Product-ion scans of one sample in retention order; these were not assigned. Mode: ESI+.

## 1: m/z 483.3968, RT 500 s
481.365:100

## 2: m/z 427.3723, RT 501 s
69.076:5 137.101:7 149.101:12 163.116:8 165.095:100 166.099:12 175.116:6 177.096:14 191.111:10 203.112:6 205.127:13

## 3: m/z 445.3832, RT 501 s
81.077:5 83.093:5 95.091:5 137.101:4 149.100:10 159.122:5 163.116:8 165.096:100 166.099:19 175.116:5 177.097:14 187.116:5 191.111:16 203.110:14 203.149:5 205.127:18 219.139:6 231.141:9 427.359:10

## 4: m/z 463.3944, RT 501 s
97.106:4 149.101:11 163.116:9 165.095:100 166.099:13 175.115:5 177.096:13 191.111:13 203.111:9 203.147:4 205.126:21 217.127:5 219.142:9 231.141:8 427.360:24 428.365:7

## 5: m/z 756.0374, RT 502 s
87.050:19 99.086:18 103.044:16 108.091:20 115.080:22 117.097:100 157.108:22 157.128:19 175.137:78 186.129:30 233.179:27 235.120:14 291.223:13 313.200:15 331.211:14 389.255:18 391.198:18 447.293:20 449.237:15 507.282:17 563.379:14 565.322:17 623.366:20 681.405:28 739.445:16 752.004:14 752.502:26 753.004:15

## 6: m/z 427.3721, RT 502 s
135.085:4 137.102:7 149.102:20 163.117:12 165.095:100 166.098:12 177.096:16 189.094:4 191.111:13 203.110:10 205.127:14 219.142:4

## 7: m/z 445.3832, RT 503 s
81.074:9 109.108:12 137.139:6 139.082:5 149.101:21 149.137:6 151.077:6 163.116:10 165.096:100 166.097:16 171.123:5 175.082:6 175.115:6 177.094:13 191.112:8 203.110:17 205.125:21 206.127:5 217.127:9 219.141:13 231.142:10 427.368:12 443.297:8

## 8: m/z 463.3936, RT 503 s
149.101:11 163.116:10 165.095:100 166.099:13 177.096:15 189.129:4 191.110:13 203.110:12 205.127:21 217.126:4 219.142:7 231.141:8 233.154:5 427.359:23 428.364:6

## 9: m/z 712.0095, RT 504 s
87.049:28 99.086:27 103.044:30 108.090:20 115.080:20 117.096:100 137.113:14 147.070:13 157.107:16 157.127:26 175.137:82 186.128:17 233.179:33 255.158:12 313.201:19 331.215:14 361.182:19 389.255:23 419.227:21 447.294:21 477.271:23 535.310:19 593.352:32 651.396:26 685.461:12 708.478:13 709.442:25 710.447:14

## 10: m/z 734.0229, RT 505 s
81.037:15 87.050:24 99.086:21 103.044:20 108.091:16 115.080:29 117.096:100 133.090:20 137.111:13 157.108:29 157.127:41 175.137:71 176.140:13 186.129:20 233.178:33 291.220:23 306.284:77 307.285:38 389.253:16 447.295:15 463.256:18 521.293:18 579.341:21 637.381:13 695.427:17 730.005:12 730.493:66 730.992:25

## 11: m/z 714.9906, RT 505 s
87.049:15 99.087:12 103.044:19 115.080:15 117.095:100 118.099:11 157.111:32 175.137:61 186.129:21 205.112:16 233.178:36 244.168:11 306.281:14 313.201:18 331.212:15 361.187:22 389.252:43 419.227:28 447.292:39 477.265:28 505.340:21 535.313:26 536.315:12 563.380:11 593.354:22 651.396:28 709.433:30 710.432:15

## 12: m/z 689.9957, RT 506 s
87.051:21 99.087:27 103.044:47 108.092:25 115.080:39 117.096:100 133.089:19 157.110:37 157.126:41 161.085:27 175.136:93 179.102:16 184.076:23 186.128:17 233.177:39 313.202:21 371.244:15 375.199:24 389.254:31 433.246:41 447.293:28 491.283:27 549.326:27 563.383:14 607.374:28 665.409:42 666.419:21 686.470:15

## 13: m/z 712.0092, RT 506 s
81.038:14 99.086:18 103.044:33 108.091:19 115.081:30 117.096:100 157.127:30 175.136:84 205.113:13 215.148:14 233.179:25 263.153:14 331.209:20 361.187:16 389.252:22 419.229:29 447.290:22 477.273:24 535.315:24 593.348:20 651.397:18 708.476:41 708.785:28 708.977:33 709.123:22 709.452:52 709.783:13 710.436:14

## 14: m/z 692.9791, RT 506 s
99.085:26 103.044:33 108.087:16 115.081:22 117.096:100 133.092:22 157.108:44 157.125:36 175.137:97 176.140:17 179.102:26 186.129:29 219.129:18 233.178:35 313.203:16 317.158:17 331.217:19 371.232:18 375.200:33 389.256:39 433.242:26 447.296:38 491.285:22 549.324:45 550.328:18 607.372:36 663.452:19 665.412:35

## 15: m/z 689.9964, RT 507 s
87.049:29 99.085:29 103.044:27 115.080:24 117.095:100 133.091:37 157.125:46 161.089:25 175.137:99 184.077:15 233.178:42 313.197:16 331.208:26 375.203:26 389.253:33 433.246:29 447.291:20 491.283:36 505.325:16 549.321:29 607.370:30 621.409:17 665.414:25 666.412:16 686.474:34 686.966:21 687.447:24 688.461:27

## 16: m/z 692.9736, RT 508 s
89.065:19 99.086:16 103.043:38 115.082:32 117.096:100 133.091:45 157.107:38 157.125:26 161.086:21 175.137:74 177.116:27 184.077:18 233.179:69 371.240:16 375.200:32 389.250:36 433.243:23 447.293:23 481.267:16 485.354:24 491.282:21 549.328:26 607.369:24 608.363:24 665.400:31 689.454:24 690.462:21 691.471:75

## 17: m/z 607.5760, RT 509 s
109.106:9 117.095:5 121.105:6 123.121:8 135.121:14 147.122:6 149.137:11 161.137:6 163.152:9 175.139:6 177.167:8 179.183:8 189.168:12 191.183:7 203.184:11 205.199:12 215.182:9 217.198:11 219.216:6 243.214:10 257.230:12 259.245:7 273.260:5 285.261:13 287.275:6 369.353:100 370.358:30 604.420:6

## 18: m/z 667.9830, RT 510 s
87.049:21 99.084:39 108.092:22 115.081:32 117.059:25 117.095:100 118.097:19 137.111:16 157.126:41 175.137:76 186.125:23 233.178:49 255.159:21 291.221:15 313.201:30 389.217:24 389.253:35 447.263:30 447.295:32 505.300:27 563.337:21 621.378:24 641.437:16 641.947:21 664.768:31 665.096:59 665.428:35 665.772:23

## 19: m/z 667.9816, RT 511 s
87.050:25 99.085:31 108.091:29 115.081:37 117.059:51 117.095:94 157.107:33 157.128:44 175.137:100 186.128:40 233.177:33 313.197:19 331.172:20 389.219:39 389.252:42 447.262:44 448.293:18 505.300:40 505.335:27 563.343:37 621.382:26 641.439:55 664.451:25 664.769:56 664.946:20 665.097:93 665.426:47 665.761:22

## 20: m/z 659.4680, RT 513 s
81.037:18 99.086:19 108.091:31 115.079:42 117.095:100 118.099:20 133.092:18 157.126:32 175.100:14 175.136:54 177.114:17 186.129:12 191.132:16 233.180:29 291.221:14 331.212:19 371.246:13 375.240:15 389.219:24 433.277:16 447.263:31 505.305:26 506.337:14 549.361:13 563.364:19 621.384:23 656.426:15 657.460:38

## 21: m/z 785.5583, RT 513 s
87.049:22 99.085:27 103.045:17 108.091:30 115.081:27 117.096:100 131.074:13 133.089:13 157.124:35 158.077:12 175.136:71 186.130:30 233.178:35 235.118:12 291.216:13 313.205:15 331.218:16 333.155:17 389.255:32 391.197:25 447.295:26 449.238:16 565.317:15 621.421:14 623.356:21 681.405:22 739.449:24 782.018:15

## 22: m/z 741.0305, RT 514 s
87.050:30 99.085:43 103.043:36 108.091:25 115.080:34 117.096:95 157.127:54 175.137:100 186.128:38 205.114:19 215.151:18 233.178:45 313.200:26 361.186:18 389.253:25 409.273:24 419.227:19 447.293:47 477.269:19 505.334:32 525.358:15 535.315:18 563.380:20 593.349:20 651.393:23 679.454:20 709.440:25 737.501:34

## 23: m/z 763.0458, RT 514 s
87.049:13 99.085:21 103.045:16 108.092:9 115.080:17 117.096:100 157.108:17 157.126:25 165.088:10 175.137:65 186.128:20 233.179:36 313.203:11 347.173:9 389.251:21 405.213:12 447.291:25 463.253:15 505.337:15 521.289:10 563.379:10 579.338:12 637.380:18 695.419:12 753.453:21 754.472:11 759.518:19 759.854:12

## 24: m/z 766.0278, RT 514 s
87.048:21 99.086:30 103.043:54 108.091:32 115.082:42 117.096:100 157.108:38 157.126:44 165.089:18 175.138:95 186.130:48 233.178:51 313.202:27 331.214:23 347.167:31 371.245:28 389.254:57 405.214:22 447.295:46 463.252:24 505.341:31 521.296:32 579.336:39 637.379:26 695.422:35 696.430:25 753.469:41 754.471:21

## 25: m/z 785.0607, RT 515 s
87.050:26 89.064:8 99.086:16 103.044:12 108.091:20 115.080:20 117.096:77 131.073:10 133.090:11 137.109:12 157.127:36 158.081:9 175.137:70 186.130:22 233.179:21 283.178:8 291.227:9 333.154:11 389.252:13 447.294:8 565.329:13 623.364:13 681.407:10 739.442:11 781.022:39 781.527:100 782.033:48 782.535:17

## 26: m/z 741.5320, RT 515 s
87.050:19 99.086:46 103.044:35 108.091:31 115.081:34 117.095:100 147.069:25 157.127:56 175.137:94 186.128:37 205.113:26 215.149:17 233.177:60 291.221:19 313.200:22 361.187:23 371.242:19 389.253:34 419.228:25 447.296:39 477.268:25 505.330:31 535.306:20 563.375:28 593.349:28 621.415:17 651.398:36 709.435:32

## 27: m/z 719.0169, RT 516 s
87.050:15 99.084:23 103.044:39 108.091:33 115.081:18 117.095:100 133.091:15 157.106:15 157.128:29 161.085:17 175.138:87 184.077:15 186.128:18 215.151:14 219.128:11 233.178:41 313.201:14 331.215:12 375.204:19 389.252:20 433.246:18 447.297:19 491.284:12 505.338:20 549.327:24 563.384:15 607.362:21 665.402:18

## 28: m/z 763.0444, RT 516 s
99.085:27 103.044:24 108.091:25 115.080:41 117.096:75 133.090:17 157.109:25 157.127:48 159.143:18 175.137:98 186.128:23 233.177:25 291.219:18 347.171:18 405.205:16 447.296:31 505.340:23 521.287:17 563.382:16 579.345:16 637.382:17 695.413:18 753.456:20 759.007:17 759.514:100 759.860:31 760.016:30 760.523:15

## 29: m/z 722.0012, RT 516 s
87.050:42 99.087:35 103.043:50 108.090:36 115.079:34 117.097:100 157.108:34 157.126:55 175.137:62 179.101:21 184.077:23 186.128:45 215.148:15 233.181:44 313.203:23 331.212:16 371.239:22 375.204:25 389.251:48 433.242:48 447.293:47 491.280:27 505.339:21 549.328:35 563.379:24 607.371:45 665.410:41 666.417:18

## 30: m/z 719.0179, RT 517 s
87.049:17 99.084:25 101.102:13 103.043:23 108.090:20 115.080:17 117.096:100 133.089:19 137.112:12 157.109:24 157.127:39 161.084:15 175.137:90 184.077:12 186.129:14 233.179:34 291.222:11 313.201:18 371.244:16 375.200:26 389.254:31 433.235:16 447.295:25 491.282:21 505.335:19 549.328:24 607.367:22 665.410:23

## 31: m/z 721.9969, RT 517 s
81.036:19 103.044:38 115.079:28 117.097:100 133.091:21 157.109:29 157.128:53 161.085:19 175.139:96 176.138:19 177.119:28 184.079:21 186.128:36 215.150:22 233.178:76 291.226:19 313.201:25 331.212:31 375.200:29 389.251:46 433.243:44 447.296:41 491.287:29 505.340:28 549.327:44 607.364:58 665.409:61 666.410:25

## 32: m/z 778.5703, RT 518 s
87.050:18 89.064:21 99.087:26 108.091:16 115.080:24 117.096:100 133.092:22 151.090:15 157.127:38 166.134:14 175.137:95 186.126:22 233.178:44 291.220:14 313.203:21 331.212:17 389.253:32 435.258:18 447.290:32 551.340:24 563.379:20 609.385:19 667.424:17 725.469:19 726.467:15 728.504:36 729.001:23 776.484:15

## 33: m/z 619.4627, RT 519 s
87.049:29 99.086:25 108.091:25 115.080:57 117.096:100 133.091:36 144.082:16 157.128:34 175.137:83 177.116:28 233.179:29 255.162:17 299.144:41 313.203:18 331.215:28 368.211:19 371.241:17 389.253:60 447.298:38 455.278:16 481.262:25 505.330:41 539.301:25 540.005:64 563.378:30 564.380:16 597.344:26 617.448:16

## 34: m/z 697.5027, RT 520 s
87.050:19 89.065:13 99.085:19 108.090:13 115.080:27 117.059:17 117.095:100 133.090:40 144.082:14 157.126:29 175.136:55 177.119:21 186.129:13 233.178:23 331.209:12 389.218:20 389.252:24 393.212:12 447.259:21 447.299:22 505.297:28 505.331:16 551.353:11 563.379:12 621.386:17 670.458:15 670.959:11 679.421:17

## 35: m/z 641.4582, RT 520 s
81.037:16 87.050:26 99.086:29 115.079:44 117.096:100 118.100:15 133.092:14 157.113:30 157.124:36 175.138:63 186.127:42 233.178:28 313.202:33 331.213:37 371.239:18 389.251:97 390.258:20 429.281:26 447.297:73 448.298:30 487.321:14 505.333:63 506.344:15 563.375:58 564.380:15 621.423:43 638.711:21 639.460:17

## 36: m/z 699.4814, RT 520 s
99.085:30 115.080:30 117.059:38 117.096:100 133.090:42 157.108:44 157.126:38 175.102:20 175.136:66 177.118:26 186.124:33 233.180:48 313.204:31 331.210:32 371.239:22 389.214:45 389.250:58 390.251:21 447.260:49 447.288:37 505.301:45 505.333:34 563.347:45 564.373:23 621.383:43 670.458:25 679.420:45 680.430:22

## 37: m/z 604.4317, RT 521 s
87.050:25 99.086:25 115.079:45 117.096:100 133.090:33 144.081:24 157.107:23 157.128:39 166.096:25 175.137:91 177.116:22 233.180:27 313.202:27 331.210:30 371.240:23 389.249:60 404.246:35 433.262:39 437.240:42 447.294:76 462.286:24 491.306:36 495.281:40 505.336:52 506.346:22 553.323:28 563.377:29 578.371:23

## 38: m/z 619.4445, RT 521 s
87.047:46 89.066:44 99.086:48 117.097:100 131.077:22 133.093:40 144.081:24 157.106:22 157.126:23 166.094:24 175.136:44 177.115:19 233.179:30 313.206:18 331.214:28 371.237:27 389.253:49 426.254:22 447.296:45 477.989:21 481.259:26 505.336:39 539.308:40 540.010:52 558.016:33 563.374:25 571.355:18 597.342:39

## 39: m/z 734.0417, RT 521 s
87.050:18 99.085:36 108.091:27 115.080:33 117.096:100 131.074:14 133.089:22 157.126:46 166.133:15 175.137:94 186.127:23 233.180:33 291.217:16 306.282:43 307.287:16 313.202:16 347.205:21 371.246:15 389.251:23 405.249:17 447.290:28 505.339:14 563.381:17 579.370:15 621.419:21 637.423:14 638.412:13 699.465:16

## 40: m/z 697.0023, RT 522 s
81.036:15 87.050:20 99.085:27 108.090:29 115.080:33 117.060:41 117.096:100 133.091:23 157.110:23 157.127:29 166.094:14 175.100:14 175.137:63 177.118:15 186.128:16 233.179:31 389.223:22 389.252:45 447.262:31 447.296:37 505.301:26 505.334:17 563.339:24 621.383:17 621.407:17 670.459:19 679.428:24 693.470:21

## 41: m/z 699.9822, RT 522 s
87.051:14 89.066:16 99.085:33 115.081:33 117.059:18 117.096:100 133.090:15 157.108:29 157.126:43 175.137:61 186.125:22 233.177:39 313.203:29 331.177:17 331.212:18 389.222:36 389.251:40 447.258:32 447.294:44 477.304:22 505.330:38 563.344:31 621.389:27 621.416:26 670.457:31 670.968:13 679.424:33 697.092:15

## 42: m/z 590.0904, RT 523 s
87.049:19 89.065:23 99.086:33 115.080:25 117.095:100 133.089:41 157.127:14 166.095:20 175.138:61 177.114:29 233.178:15 255.163:13 313.201:24 331.217:24 371.242:20 389.253:54 393.213:30 429.281:14 440.272:26 447.292:41 448.297:18 451.254:18 469.286:12 505.337:33 509.292:22 527.838:12 563.381:32 567.337:22

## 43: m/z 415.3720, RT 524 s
123.086:8 151.080:100 152.084:11 177.096:8 191.110:17 205.125:5

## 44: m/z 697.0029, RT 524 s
87.049:16 99.085:32 108.094:25 115.079:23 117.060:42 117.096:76 133.088:23 157.110:18 157.128:20 175.102:20 175.137:77 233.178:39 313.202:22 331.212:22 389.253:50 433.275:15 447.292:37 505.296:28 505.336:20 506.334:17 563.347:25 621.388:31 639.422:20 670.468:17 679.418:24 680.433:15 693.471:100 693.979:54

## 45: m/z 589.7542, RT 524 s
87.049:22 99.088:18 115.081:24 117.096:100 133.091:54 144.082:24 157.107:28 175.138:83 177.117:34 233.177:42 313.206:21 331.209:22 371.239:44 389.256:76 393.213:39 447.291:64 448.299:22 451.258:28 469.785:18 498.317:31 505.335:49 509.293:24 563.372:42 567.336:29 586.376:19 586.711:19 587.379:23 587.552:17

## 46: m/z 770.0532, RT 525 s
87.049:22 99.085:29 103.044:37 108.091:19 115.080:30 117.095:100 147.069:15 157.127:40 175.137:91 186.129:23 205.110:17 233.178:51 244.172:16 291.223:20 313.200:15 331.212:19 371.246:15 389.251:35 419.230:30 447.292:32 477.268:20 505.336:16 535.308:23 563.381:22 593.351:25 651.390:39 709.439:33 767.480:29

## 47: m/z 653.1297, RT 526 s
87.050:30 89.066:28 99.086:51 108.090:14 115.080:20 117.096:100 133.091:76 157.126:52 175.137:51 177.117:31 233.179:28 291.220:15 313.201:22 331.213:14 363.206:17 389.252:25 393.213:22 447.296:25 477.304:15 505.331:23 535.351:15 565.371:14 567.342:15 581.351:15 593.386:18 596.071:16 621.422:16 650.080:14

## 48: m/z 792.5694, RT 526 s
87.049:19 99.085:16 103.043:19 108.092:21 115.080:24 117.096:100 137.112:12 157.109:26 157.126:49 175.138:93 176.141:12 186.127:27 233.178:39 291.219:13 313.198:13 331.212:16 347.172:12 389.253:22 405.213:11 447.292:14 505.334:23 521.291:15 563.377:11 579.340:14 637.382:14 695.411:15 753.466:18 789.035:26

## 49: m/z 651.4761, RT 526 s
87.050:23 89.064:26 99.086:48 108.090:17 115.080:28 117.097:100 133.091:48 137.111:14 144.082:39 157.126:37 175.136:75 177.116:16 233.179:19 389.250:23 421.242:17 447.294:24 451.254:15 507.313:15 525.291:15 563.378:17 565.359:15 583.334:20 595.393:14 621.427:17 648.428:45 648.927:26 649.431:14 649.739:16

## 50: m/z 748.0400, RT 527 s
87.050:32 99.086:35 103.044:28 108.091:31 115.080:23 117.095:100 133.090:38 157.111:32 157.126:52 175.138:96 186.129:28 233.178:49 313.205:21 331.212:20 375.200:20 389.254:35 433.241:27 447.296:37 491.291:21 505.336:25 549.324:20 607.369:20 665.413:26 723.452:31 744.843:73 745.183:95 745.516:73 745.847:21

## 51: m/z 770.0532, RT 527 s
87.049:22 99.086:43 103.043:27 108.092:27 115.079:41 117.096:91 157.107:33 157.127:49 175.137:100 186.131:21 205.112:29 233.179:36 291.221:21 361.183:32 389.250:37 419.221:26 447.293:44 477.275:18 505.339:26 535.312:17 563.378:18 593.351:29 651.392:26 709.430:44 710.431:18 766.510:25 767.479:55 768.479:22

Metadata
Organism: Mus musculus
MS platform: impact
Health: Chagas disease (infected)
Time: day 35 post-infection
Latitude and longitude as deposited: 32.84 N, 117.26 W
Infection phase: post
Extract: 50% methanol
Treatment: Trypanosoma cruzi infection (CL+Luc)
Method: LC-MS C18 positive ESI, maXis Impact
Material: feces
Accession: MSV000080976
